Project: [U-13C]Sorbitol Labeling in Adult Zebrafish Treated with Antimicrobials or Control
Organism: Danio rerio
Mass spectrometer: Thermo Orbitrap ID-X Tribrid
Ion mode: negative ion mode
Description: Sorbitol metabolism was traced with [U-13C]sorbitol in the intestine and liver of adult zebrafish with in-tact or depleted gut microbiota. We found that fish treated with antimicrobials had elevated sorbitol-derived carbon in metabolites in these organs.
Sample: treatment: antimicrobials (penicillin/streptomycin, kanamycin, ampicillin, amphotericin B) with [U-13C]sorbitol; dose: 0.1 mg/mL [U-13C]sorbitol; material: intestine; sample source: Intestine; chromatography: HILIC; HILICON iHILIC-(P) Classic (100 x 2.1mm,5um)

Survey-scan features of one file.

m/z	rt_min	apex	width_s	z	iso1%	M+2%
201.053	11.24	5.2e3	7	-	-	-
219.062	11.25	3.8e3	9	-	-	-
89.025	11.28	1.2e5	4	-	-	-
157.125	11.28	4.3e3	10	-	-	-
356.104	11.28	4.2e3	11	-	-	-
336.887	11.28	3.9e3	10	-	-	-
182.013	11.29	1.7e4	5	-	-	-
127.898	11.29	4.0e3	7	-	-	-
87.003	11.29	3.9e3	19	-	-	-
141.020	11.30	1.8e4	10	-	-	-
159.965	11.30	5.9e3	10	-	-	-
89.025	11.32	1.3e5	4	-	-	-
134.047	11.32	4.4e3	11	-	-	-
333.059	11.32	4.2e3	9	1	17	-
125.900	11.33	3.7e4	8	-	-	-
182.013	11.33	1.0e4	4	-	-	-
246.073	11.33	7.6e3	8	1	14	-
161.045	11.34	5.8e3	13	-	-	-
120.038	11.35	1.0e4	8	-	-	-
228.062	11.35	6.2e3	7	-	-	-
125.900	11.36	3.3e4	2	-	-	-
118.993	11.36	3.8e3	4	-	-	-
260.975	11.37	4.1e3	16	-	-	-
99.020	11.38	4.5e3	48	-	-	-
128.035	11.39	7.4e3	51	-	-	-
88.040	11.41	1.3e4	47	-	-	-
140.917	11.41	5.5e3	19	-	-	-
141.020	11.42	1.7e4	20	-	-	-
141.020	11.43	2.3e4	18	-	-	-
89.026	11.43	3.8e3	12	-	-	-
229.012	11.44	1.2e5	10	1	2	1
146.966	11.44	5.5e4	5	-	-	-
162.982	11.44	2.9e4	23	-	-	-
243.011	11.45	4.4e3	10	-	-	-
141.013	11.46	6.3e3	2	-	-	-
123.902	11.47	1.0e5	21	-	-	-
125.900	11.48	4.4e4	8	-	-	-
68.996	11.48	4.0e4	24	-	-	-
114.936	11.48	2.9e4	15	-	-	-
82.041	11.48	4.6e3	13	-	-	-
